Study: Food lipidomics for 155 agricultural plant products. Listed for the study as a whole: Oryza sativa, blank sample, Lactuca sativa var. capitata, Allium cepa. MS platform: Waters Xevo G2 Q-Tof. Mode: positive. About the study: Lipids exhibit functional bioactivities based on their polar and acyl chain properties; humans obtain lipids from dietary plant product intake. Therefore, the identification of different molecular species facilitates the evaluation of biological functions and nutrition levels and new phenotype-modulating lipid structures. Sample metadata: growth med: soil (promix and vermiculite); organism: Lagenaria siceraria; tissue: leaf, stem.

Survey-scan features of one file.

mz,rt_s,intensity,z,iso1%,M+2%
114.093,61,3.7e2,-,-,-
213.187,61,3.7e2,-,-,-
220.166,61,3.3e2,-,-,-
199.169,61,4.1e2,-,-,-
435.295,62,9.9e2,-,-,-
171.146,62,8.8e2,-,-,-
227.199,62,4.4e2,-,-,-
111.091,62,4.2e2,-,-,-
149.931,63,9.7e2,-,-,-
221.116,63,8.0e2,-,-,-
190.943,63,4.6e2,-,-,-
171.153,63,4.1e2,-,-,-
207.153,63,3.9e2,-,-,-
221.113,64,6.7e2,-,-,-
171.141,64,5.3e2,-,-,-
129.101,64,3.9e2,-,-,-
171.123,64,6.0e2,-,-,-
207.160,64,3.8e2,-,-,-
147.930,65,9.7e2,-,-,-
128.104,65,4.3e2,-,-,-
197.002,65,3.3e2,-,-,-
199.165,65,3.8e2,-,-,-
170.127,65,7.9e2,-,-,-
391.276,65,5.1e2,-,-,-
129.098,65,3.9e2,-,-,-
353.262,66,3.8e2,-,-,-
190.957,66,6.4e2,-,-,-
149.021,66,3.6e2,-,-,-
365.081,67,4.4e2,-,-,-
327.233,67,3.6e2,-,-,-
199.168,67,6.5e2,-,-,-
599.409,67,4.4e2,-,-,-
181.046,68,6.3e2,-,-,-
144.982,68,3.9e2,-,-,-
213.182,68,3.2e2,-,-,-
391.281,68,5.0e2,-,-,-
211.166,68,3.2e2,-,-,-
171.149,69,7.6e2,-,-,-
601.414,69,3.3e2,-,-,-
353.267,70,5.8e2,-,-,-
147.928,70,7.3e2,-,-,-
114.083,71,4.6e2,-,-,-
149.027,71,4.2e2,-,-,-
297.193,71,8.3e2,-,-,-
171.153,71,1.0e3,-,-,-
144.978,71,3.5e2,-,-,-
373.249,72,3.7e2,-,-,-
258.115,72,3.2e2,-,-,-
601.422,72,3.7e2,-,-,-
391.255,72,3.7e2,-,-,-
199.170,73,5.2e2,-,-,-
227.197,73,3.3e2,-,-,-
235.171,73,3.2e2,-,-,-
129.102,73,3.5e2,-,-,-
183.145,73,3.3e2,-,-,-
391.263,73,8.8e2,-,-,-
171.145,74,9.2e2,-,-,-
279.159,74,3.1e2,-,-,-
171.141,74,8.4e2,-,-,-
316.319,74,5.4e2,-,-,-
181.050,74,3.8e2,-,-,-
169.133,75,3.4e2,-,-,-
149.934,75,3.2e2,-,-,-
326.145,75,7.8e2,-,-,-
277.217,75,6.3e2,-,-,-
340.168,75,3.5e2,-,-,-
599.401,75,3.2e2,-,-,-
277.224,76,4.0e2,-,-,-
373.255,76,4.5e2,-,-,-
391.271,76,3.1e2,-,-,-
188.956,76,1.0e3,-,-,-
601.440,76,4.2e2,-,-,-
170.127,77,9.0e2,-,-,-
235.044,77,8.1e2,-,-,-
171.148,77,7.1e2,-,-,-
207.049,77,4.0e2,-,-,-
601.404,77,3.3e2,-,-,-
694.386,77,4.8e2,-,-,-
161.062,77,1.1e3,-,-,-
209.082,77,6.6e2,-,-,-
150.029,78,4.6e2,-,-,-
104.999,78,1.1e3,-,-,-
199.167,78,8.8e2,-,-,-
365.086,78,3.5e2,-,-,-
185.113,78,3.2e2,-,-,-
310.118,78,8.5e2,-,-,-
694.401,78,7.8e2,-,-,-
190.960,78,6.1e2,-,-,-
195.134,79,3.4e2,-,-,-
205.084,79,1.3e3,-,-,-
326.142,79,5.6e2,-,-,-
340.158,79,4.6e2,-,-,-
265.144,79,8.9e2,-,-,-
209.078,79,7.6e2,-,-,-
519.333,79,7.2e2,-,-,-
147.927,79,7.0e2,-,-,-
281.160,79,5.6e2,-,-,-
601.424,79,4.6e2,-,-,-
177.050,79,3.8e2,-,-,-
188.953,80,9.0e2,-,-,-
